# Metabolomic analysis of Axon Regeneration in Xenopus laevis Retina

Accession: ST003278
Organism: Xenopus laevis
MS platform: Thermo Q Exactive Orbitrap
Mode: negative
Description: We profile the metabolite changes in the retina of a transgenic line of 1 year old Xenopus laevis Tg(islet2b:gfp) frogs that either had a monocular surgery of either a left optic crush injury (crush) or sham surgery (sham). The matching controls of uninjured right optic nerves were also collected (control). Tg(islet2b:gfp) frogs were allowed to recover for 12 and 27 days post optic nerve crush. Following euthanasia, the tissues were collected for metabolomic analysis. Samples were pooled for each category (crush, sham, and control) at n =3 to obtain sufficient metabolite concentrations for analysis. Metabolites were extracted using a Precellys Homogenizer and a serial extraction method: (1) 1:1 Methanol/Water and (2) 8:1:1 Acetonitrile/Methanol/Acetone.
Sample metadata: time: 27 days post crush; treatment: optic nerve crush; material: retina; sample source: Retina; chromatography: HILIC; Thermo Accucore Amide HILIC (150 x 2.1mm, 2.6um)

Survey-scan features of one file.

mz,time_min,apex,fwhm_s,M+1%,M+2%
214.833,2.07,5.2e3,13,-,-
267.748,2.07,5.0e3,16,-,-
306.772,2.07,4.7e3,8,-,-
498.784,2.07,4.5e3,16,-,-
265.750,2.07,4.4e3,13,-,-
263.115,2.07,4.3e3,6,-,-
154.923,2.07,4.1e3,29,-,-
269.746,2.07,3.3e3,14,-,-
219.090,2.07,3.0e3,8,-,-
309.067,2.07,3.0e3,12,-,-
235.926,2.09,1.6e4,13,-,-
152.924,2.09,1.2e4,21,-,-
232.764,2.09,9.7e3,6,-,-
231.829,2.09,7.0e3,12,-,-
139.896,2.09,6.7e3,15,-,-
194.924,2.09,5.9e3,9,-,-
332.922,2.09,5.6e3,9,-,-
168.875,2.09,4.2e3,30,-,-
209.004,2.09,4.1e3,19,-,-
386.842,2.09,4.0e3,6,-,-
197.963,2.09,3.2e3,8,-,-
118.930,2.09,3.2e3,6,-,-
255.770,2.09,3.0e3,28,-,-
157.862,2.09,2.9e3,8,-,-
307.773,2.09,2.4e3,14,-,-
262.976,2.10,1.1e4,49,-,-
189.857,2.14,2.9e4,4,-,-
135.970,2.14,1.3e4,5,-,-
84.950,2.14,1.3e4,13,-,-
132.864,2.14,4.7e3,6,-,-
172.082,2.14,4.3e3,15,-,-
186.103,2.16,2.6e4,5,-,-
189.892,2.19,3.4e3,12,-,-
187.894,2.21,7.4e3,102,-,-
195.805,2.21,3.1e3,7,-,-
178.880,2.23,3.7e4,7,-,-
194.988,2.23,2.5e4,34,-,-
381.160,2.24,5.5e4,5,18,29
180.899,2.24,5.1e4,4,-,-
186.103,2.24,4.8e4,8,16,-
421.227,2.24,4.8e4,7,-,-
170.870,2.24,4.8e4,4,-,-
142.896,2.24,4.7e4,9,-,-
219.096,2.24,4.2e4,9,3,-
200.119,2.24,4.1e4,10,16,-
128.958,2.24,3.9e4,3,-,-
158.846,2.24,3.9e4,4,-,-
248.960,2.24,3.8e4,4,-,-
172.867,2.24,3.1e4,4,-,-
255.822,2.24,3.0e4,4,-,-
257.819,2.24,3.0e4,4,-,-
135.970,2.24,2.8e4,6,-,-
198.808,2.24,2.7e4,6,-,-
144.991,2.24,2.6e4,14,-,-
105.959,2.24,2.4e4,19,-,-
178.815,2.24,2.4e4,5,-,-
180.878,2.24,2.3e4,13,-,-
186.001,2.24,2.3e4,4,-,-
146.938,2.24,2.3e4,4,-,-
196.811,2.24,2.2e4,7,-,-
309.958,2.24,2.2e4,5,10,-
177.865,2.24,2.0e4,8,-,-
129.975,2.24,2.0e4,4,-,-
224.803,2.24,2.0e4,5,-,-
138.005,2.24,1.9e4,8,-,-
258.985,2.24,1.7e4,74,-,-
102.956,2.24,1.7e4,3,-,-
182.896,2.24,1.7e4,4,-,-
191.854,2.24,1.7e4,4,-,-
235.926,2.24,1.6e4,4,-,-
176.817,2.24,1.5e4,9,-,-
316.948,2.24,1.5e4,4,-,-
206.012,2.24,1.4e4,9,-,-
179.902,2.24,1.4e4,4,-,-
172.083,2.24,1.3e4,7,-,-
264.934,2.24,1.2e4,4,-,-
231.071,2.24,1.2e4,5,-,-
384.935,2.24,1.2e4,4,-,-
231.931,2.24,1.1e4,4,-,-
118.013,2.24,1.1e4,4,-,-
300.097,2.24,1.1e4,12,-,-
126.880,2.24,1.1e4,4,-,-
192.928,2.24,1.0e4,4,-,-
314.112,2.24,1.0e4,8,16,-
172.090,2.24,9.5e3,6,-,-
214.879,2.24,8.9e3,4,-,-
259.816,2.24,8.9e3,4,-,-
258.916,2.24,8.9e3,5,-,-
108.934,2.24,8.3e3,10,-,-
236.096,2.24,8.0e3,9,-,-
169.873,2.24,8.0e3,5,-,-
196.946,2.24,7.9e3,4,-,-
188.932,2.24,7.8e3,5,-,-
311.169,2.24,7.8e3,4,-,-
246.125,2.24,7.6e3,5,-,-
121.003,2.24,7.4e3,13,-,-
226.801,2.24,7.2e3,9,-,-
185.865,2.24,7.1e3,5,-,-
107.985,2.24,6.6e3,4,-,-
171.870,2.24,6.5e3,4,-,-
